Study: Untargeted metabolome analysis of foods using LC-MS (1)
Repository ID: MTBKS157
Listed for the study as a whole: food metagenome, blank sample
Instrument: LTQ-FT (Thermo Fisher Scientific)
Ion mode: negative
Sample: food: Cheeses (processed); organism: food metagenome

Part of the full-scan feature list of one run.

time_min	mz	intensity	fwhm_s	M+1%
29.28	747.401	7.5e4	10	28
29.28	528.279	3.9e4	12	24
29.28	718.353	3.7e4	17	38
29.28	859.256	3.0e4	15	32
29.31	810.456	3.5e4	51	89
29.31	751.375	2.5e4	39	32
29.35	1174.645	3.3e4	6	43
29.38	543.279	6.4e4	16	26
29.38	1115.599	6.2e4	11	119
29.38	660.808	4.0e4	9	63
29.38	1322.628	3.6e4	11	61
29.38	612.264	2.9e4	13	-
29.38	494.224	2.7e4	16	-
29.42	1014.511	5.2e4	18	42
29.42	733.374	4.1e4	11	26
29.42	1016.528	3.4e4	9	53
29.42	967.472	3.1e4	13	46
29.46	783.354	9.3e4	11	28
29.46	587.342	8.1e4	15	23
29.46	454.231	4.1e4	17	25
29.46	357.215	3.9e4	18	16
29.46	567.195	3.6e4	17	28
29.46	770.335	3.4e4	15	26
29.50	1410.288	3.5e4	11	147
29.50	937.499	3.1e4	15	58
29.54	955.021	1.1e5	14	121
29.54	472.231	3.7e4	17	29
29.54	968.530	3.4e4	12	96
29.54	1018.059	2.7e4	24	133
29.57	259.130	1.3e5	8	-
29.57	872.395	6.4e4	11	32
29.57	1303.731	4.1e4	15	156
29.60	732.379	7.8e4	17	-
29.60	1237.708	4.6e4	11	136
29.60	690.555	3.8e4	21	-
29.60	613.828	3.5e4	21	-
29.60	1254.198	3.0e4	11	85
29.63	705.214	6.7e4	17	29
29.63	1233.657	4.3e4	8	55
29.65	1234.604	7.1e4	10	50
29.65	1201.683	4.0e4	10	53
29.65	690.570	2.8e4	13	-
29.67	545.295	1.2e5	14	21
29.67	1362.700	3.8e4	8	74
29.67	652.404	3.0e4	10	33
29.67	636.313	2.9e4	14	25
29.67	681.238	2.8e4	15	34
29.74	867.478	6.0e4	15	97
29.74	426.236	4.6e4	15	22
29.74	513.316	3.2e4	14	32
29.78	773.453	4.7e4	13	28
29.82	773.368	1.6e5	15	29
29.82	1197.173	9.3e4	17	115
29.82	807.330	6.3e4	22	32
29.85	1067.567	1.6e5	10	61
29.85	1326.648	8.9e4	10	71
29.85	373.173	4.8e4	9	-
29.85	1058.578	3.6e4	18	103
29.88	658.320	7.1e4	14	29
29.88	662.819	4.9e4	12	65
29.88	561.253	2.8e4	17	27
29.88	1091.514	2.8e4	16	54
29.88	672.405	2.7e4	12	28
29.92	660.357	8.4e4	14	24
29.92	743.352	3.2e4	14	35
29.92	707.337	3.0e4	14	35
29.95	398.183	7.0e4	18	20
29.98	971.470	2.6e4	10	45
30.01	654.310	1.3e5	51	25
30.01	774.400	5.5e4	13	31
30.01	772.363	2.6e4	15	-
30.05	559.274	7.6e4	13	24
30.05	686.373	5.8e4	13	32
30.08	674.337	9.5e4	13	27
30.08	924.899	2.8e4	46	86
30.11	1183.597	3.3e4	52	36
30.13	1106.488	7.0e4	9	48
30.13	1020.469	4.3e4	11	46
30.16	861.397	1.3e5	12	33
30.16	1193.584	7.0e4	11	53
30.19	635.316	7.2e4	10	23
30.19	702.333	3.1e4	14	39
30.22	735.302	6.6e4	11	69
30.22	979.512	5.5e4	11	51
30.25	727.340	2.8e4	11	58
30.28	900.445	9.2e4	42	39
30.28	1182.594	4.9e4	52	-
30.28	786.400	4.5e4	15	32
30.28	671.273	4.5e4	11	65
30.31	970.415	6.7e4	12	37
30.31	820.406	3.0e4	24	37
30.31	328.152	2.7e4	19	15
30.34	800.431	1.3e5	10	35
30.34	932.459	8.0e4	10	42
30.34	667.308	7.5e4	12	24
30.34	960.492	7.1e4	53	47
30.34	825.448	3.4e4	12	36
30.38	662.300	1.5e5	15	22
30.38	859.454	1.2e5	10	32
30.38	454.304	3.7e4	15	22
30.42	790.338	9.2e4	11	31
30.42	893.459	5.6e4	13	32
30.42	847.333	2.7e4	13	40
30.45	717.325	3.0e4	13	27
30.49	887.431	3.8e4	11	34
30.53	373.173	1.2e5	11	-
30.53	1001.544	4.4e4	13	104
30.53	646.430	4.3e4	11	34
30.53	559.274	3.6e4	15	26
30.53	977.508	3.5e4	13	56
30.56	583.289	9.7e4	10	30
30.56	534.294	4.1e4	38	30
30.56	789.327	3.4e4	13	-
30.56	550.252	3.1e4	13	21
30.56	672.340	2.9e4	41	-
30.56	1075.475	2.7e4	11	51
30.60	529.263	7.6e4	12	21
30.63	622.258	1.2e5	9	48
30.63	1245.528	6.1e4	11	44
30.63	1224.696	3.7e4	9	57
30.66	716.384	1.2e5	9	25
30.69	749.421	5.6e4	11	35
30.72	657.357	4.8e4	14	23
30.75	706.342	1.0e5	11	28
30.75	586.285	7.8e4	13	22
30.75	601.296	6.3e4	14	22
30.75	1224.642	5.9e4	11	58
30.75	681.298	4.4e4	14	20
30.75	1291.654	3.7e4	9	62
30.78	585.373	9.6e4	11	27
30.78	1033.518	3.1e4	11	46
30.78	1133.572	2.9e4	13	-
30.81	387.189	1.3e5	14	17
30.81	578.295	3.2e4	34	31
30.81	1095.582	3.0e4	9	-
30.84	863.391	1.1e5	13	31
30.84	800.396	8.8e4	11	86
30.84	803.430	2.7e4	39	68
30.87	1001.617	7.4e4	12	52
30.87	495.257	6.0e4	18	26
30.87	1015.490	3.1e4	35	50
30.90	822.375	8.8e4	25	-
30.90	564.243	8.3e4	12	22
30.90	1035.586	3.7e4	9	99
30.90	1092.619	2.8e4	12	51
30.93	912.481	1.3e5	9	39
30.93	874.374	3.0e4	12	85
30.93	828.443	2.6e4	12	96
30.96	621.362	1.2e5	32	29
30.96	1021.643	1.2e5	10	49
30.96	1096.582	5.3e4	10	62
30.96	710.400	4.0e4	10	43
30.96	614.352	3.3e4	10	25
30.96	854.439	2.7e4	10	38
30.96	1250.581	2.6e4	10	64
30.99	823.379	3.2e4	23	-
31.02	983.519	4.2e4	34	47
31.02	1134.554	3.8e4	43	65
31.02	916.502	3.2e4	14	81
31.04	956.436	2.6e4	12	37
31.07	801.401	1.3e5	11	31
31.07	574.274	6.2e4	13	26
31.07	952.523	3.0e4	25	73
31.10	1127.613	5.2e4	11	63
31.10	1253.641	4.0e4	9	64
31.10	1102.523	2.7e4	11	48
31.13	543.279	7.0e4	13	26
31.13	675.339	5.4e4	11	39
31.13	1014.529	4.5e4	11	51
31.13	882.384	3.8e4	11	43
31.13	543.215	3.7e4	11	-
31.13	501.232	3.0e4	16	-
31.17	654.229	1.2e5	11	21
31.17	995.571	3.4e4	11	47
31.20	1028.545	5.5e4	15	57
31.20	374.157	4.0e4	21	24
31.23	592.230	7.1e4	13	21
31.23	600.300	6.8e4	13	26
31.23	498.341	6.1e4	11	21
31.23	952.021	3.5e4	28	-
31.23	1153.688	3.1e4	11	60
31.26	817.432	3.3e4	11	40
31.28	717.350	1.6e5	10	67
31.28	559.321	1.5e5	12	32
31.28	840.426	9.3e4	12	95
31.28	768.319	8.8e4	46	27
31.28	1073.646	8.3e4	8	47
31.28	783.273	5.8e4	25	30
31.28	603.348	5.6e4	10	27
31.28	1435.712	4.5e4	7	80
31.28	573.289	3.6e4	12	23
31.28	741.463	3.4e4	10	37
31.28	756.337	2.9e4	10	28
31.28	549.293	2.7e4	14	32
31.28	1156.684	2.6e4	12	67
31.31	783.353	6.5e4	25	30
31.31	488.200	2.6e4	15	28
31.34	808.400	5.5e4	17	43
31.34	1055.588	4.3e4	10	43
31.40	930.444	1.3e5	12	42
31.40	924.899	8.4e4	12	84
31.40	853.336	4.6e4	14	37
31.40	914.461	4.4e4	31	-
31.43	380.183	6.8e4	7	-
31.43	640.452	3.7e4	9	31
31.43	631.193	2.8e4	16	25
31.46	1171.492	9.6e4	11	53
31.46	990.465	6.4e4	11	41
31.46	1269.627	4.1e4	11	67
31.46	1031.540	3.1e4	18	60
31.49	751.375	1.2e5	11	35
31.49	1003.450	1.1e5	9	43
31.49	769.363	5.1e4	13	39
31.55	992.447	9.9e4	19	42
31.55	914.497	2.7e4	11	42
31.55	932.461	2.7e4	14	-
31.58	969.506	1.6e5	11	50
31.61	1043.492	7.0e4	14	57
31.61	702.368	6.6e4	12	33
31.61	846.411	2.9e4	12	32
31.64	457.231	9.1e4	14	18
31.64	967.399	2.6e4	12	39
31.66	699.332	2.8e4	12	30
31.66	1057.448	2.7e4	18	38
31.69	961.433	4.5e4	12	47
31.69	487.233	4.2e4	9	15
31.69	1083.418	2.8e4	19	45
31.72	876.422	1.5e5	12	38
31.72	1142.563	3.4e4	14	55
31.75	422.193	6.3e4	23	19
31.75	1057.545	5.0e4	12	43
31.75	755.359	4.7e4	32	34
31.75	1032.512	3.4e4	12	48
31.78	1342.620	6.1e4	14	55
31.78	670.805	5.9e4	12	64
31.81	1086.461	5.3e4	11	47
31.81	374.157	3.8e4	7	-
31.81	1155.523	2.7e4	9	57
31.81	1175.579	2.7e4	17	33
31.84	445.231	7.0e4	15	18
31.84	882.449	4.6e4	25	48
31.87	818.298	1.3e5	24	31
31.87	789.364	9.6e4	11	27
31.87	892.393	6.6e4	18	35
31.87	555.352	6.1e4	11	29
31.87	942.503	3.1e4	9	43
31.87	828.405	2.7e4	27	38
31.90	939.471	1.1e5	24	41
31.90	388.119	3.2e4	17	14
31.90	672.394	3.0e4	22	43
31.90	350.172	2.7e4	13	20
31.94	601.299	6.1e4	17	26
31.94	694.316	5.0e4	9	50
31.94	400.220	4.9e4	13	12
31.94	656.374	3.5e4	11	28
31.97	983.519	1.6e5	10	48
31.97	374.157	1.1e5	13	14
31.97	870.305	3.4e4	11	35
31.97	738.332	2.7e4	13	37
31.97	923.461	2.7e4	10	39
32.00	1088.511	1.5e5	17	45
32.00	953.487	6.0e4	11	45
32.03	652.829	9.8e4	11	64
32.03	1173.561	4.5e4	9	-
32.03	409.246	3.7e4	24	21
32.03	558.278	3.4e4	17	28
32.03	805.404	3.0e4	9	94
32.06	1306.668	1.1e5	9	74
32.06	528.316	7.3e4	11	22
32.06	936.374	6.4e4	22	43
32.06	763.337	4.7e4	13	35
32.06	825.427	3.6e4	22	-
32.06	999.497	2.8e4	11	43
32.06	767.359	2.5e4	11	31
32.09	1260.675	7.7e4	16	54
32.09	884.439	4.9e4	11	39
32.09	484.242	4.2e4	14	18
32.12	616.331	1.3e5	11	21
32.12	917.497	3.5e4	11	-
32.12	634.321	2.9e4	11	26
32.12	1031.592	2.9e4	9	52
32.12	690.528	2.5e4	5	-
32.15	459.156	1.6e5	16	15
32.15	923.475	1.2e5	11	47
32.15	1086.527	8.8e4	15	52
32.15	848.337	3.7e4	12	31
32.15	370.162	3.0e4	7	20
32.15	827.274	2.9e4	14	79
32.18	989.483	4.6e4	12	62
32.18	1114.701	3.9e4	11	61
32.18	799.335	3.1e4	12	37
32.18	1162.552	2.9e4	11	59
32.21	918.483	9.1e4	10	43
32.21	758.395	5.8e4	11	33
32.21	241.119	3.3e4	15	-
32.24	1218.632	1.6e5	10	136
32.24	1174.575	1.0e5	12	63
32.24	1413.228	3.6e4	8	163
32.24	813.423	3.4e4	12	29
32.24	964.503	3.3e4	8	48
32.26	1054.536	8.4e4	11	62
32.26	631.193	7.9e4	12	26
32.29	1010.545	1.1e5	10	47
32.34	1345.729	4.7e4	11	140
32.34	690.572	4.0e4	16	-
32.34	613.843	3.7e4	16	-
32.34	1264.732	3.7e4	8	80
32.34	525.341	3.0e4	11	-
32.34	789.222	2.9e4	20	-
32.37	1212.661	1.7e5	10	53
32.37	1397.760	9.0e4	10	98
32.37	678.336	6.2e4	11	31
32.37	690.559	4.6e4	18	-
32.37	613.832	4.3e4	18	-
32.37	789.207	3.3e4	23	-
32.37	552.450	3.1e4	18	-
32.37	933.444	3.0e4	11	45
32.37	587.353	2.9e4	11	28
32.40	914.461	1.4e5	12	42
32.40	699.380	5.8e4	13	24
32.40	885.380	5.6e4	11	42
32.40	1221.664	4.1e4	10	67
32.40	1326.704	4.0e4	11	55
32.40	1187.539	3.0e4	10	55
32.40	1065.562	2.8e4	12	69
32.40	944.354	2.7e4	37	-
32.40	1402.748	2.7e4	11	48
32.42	783.353	1.4e5	13	28
32.42	783.272	1.3e5	12	33
32.42	1187.631	9.1e4	10	56
32.42	999.424	3.1e4	10	53
32.45	1003.510	3.9e4	31	54
32.45	908.487	3.4e4	15	46
32.45	787.283	3.2e4	12	36
32.48	992.449	1.5e5	12	48
32.48	1299.664	5.5e4	12	64
32.48	699.370	3.4e4	9	-
32.48	932.460	2.8e4	10	29
32.51	1182.490	4.4e4	10	54
32.51	1057.450	4.2e4	12	52
32.51	918.471	3.5e4	17	48
32.51	1117.469	3.2e4	44	53
32.51	613.821	3.2e4	11	-
32.51	690.546	3.0e4	11	-
32.54	669.374	9.4e4	11	35
32.54	850.423	5.7e4	12	46
32.54	1083.418	4.9e4	11	49
32.54	502.216	2.6e4	12	-
32.57	1026.503	4.7e4	11	58
32.57	811.411	4.1e4	11	48
32.57	1305.205	2.6e4	9	139
32.60	558.278	1.2e5	13	22
32.60	645.310	7.1e4	13	28
32.60	531.246	7.0e4	13	27
32.60	629.832	5.5e4	12	-
32.60	885.444	3.6e4	11	54
32.60	560.240	3.6e4	24	28
32.63	889.373	4.0e4	11	39
32.63	1253.528	3.6e4	15	52
32.63	1322.687	3.4e4	12	73
32.63	1017.542	3.2e4	19	105
32.66	783.758	4.0e4	12	63
32.66	495.283	3.6e4	14	24
32.66	487.241	2.6e4	14	-
32.69	746.408	1.5e5	12	68
32.69	828.405	1.1e5	10	35
32.69	755.359	1.1e5	15	36
32.69	388.119	3.7e4	17	18
32.72	1063.487	1.1e5	12	52
32.72	581.188	7.6e4	15	42
32.72	1078.481	3.1e4	12	103
32.74	613.846	3.0e4	6	-
32.74	690.575	2.9e4	12	-
32.74	445.194	2.7e4	14	-
32.77	1324.695	5.7e4	12	72
32.77	494.274	4.0e4	12	-
32.77	713.396	3.0e4	10	33
32.79	579.813	9.3e4	12	-
32.79	613.831	3.6e4	12	-
32.79	1163.384	3.3e4	17	47
32.79	1182.617	3.0e4	10	72
32.79	569.305	2.8e4	12	-
32.79	1142.557	2.8e4	9	42
32.83	1170.604	1.3e5	11	55
32.83	690.546	3.9e4	14	-
32.83	1064.579	3.9e4	9	40
32.83	616.805	3.3e4	14	-
32.83	789.189	2.9e4	11	-
32.83	1161.688	2.6e4	9	37
32.86	1233.614	9.2e4	15	54
32.86	613.835	4.6e4	39	-
32.86	786.402	3.5e4	12	31
32.86	569.281	3.0e4	9	-
32.86	552.455	3.0e4	17	-
32.86	1121.588	2.6e4	8	75
32.89	1086.529	1.5e5	12	60
32.89	936.375	1.2e5	14	44
32.89	229.156	1.1e5	19	-
32.89	1277.615	3.2e4	11	55
32.89	690.535	3.1e4	17	-
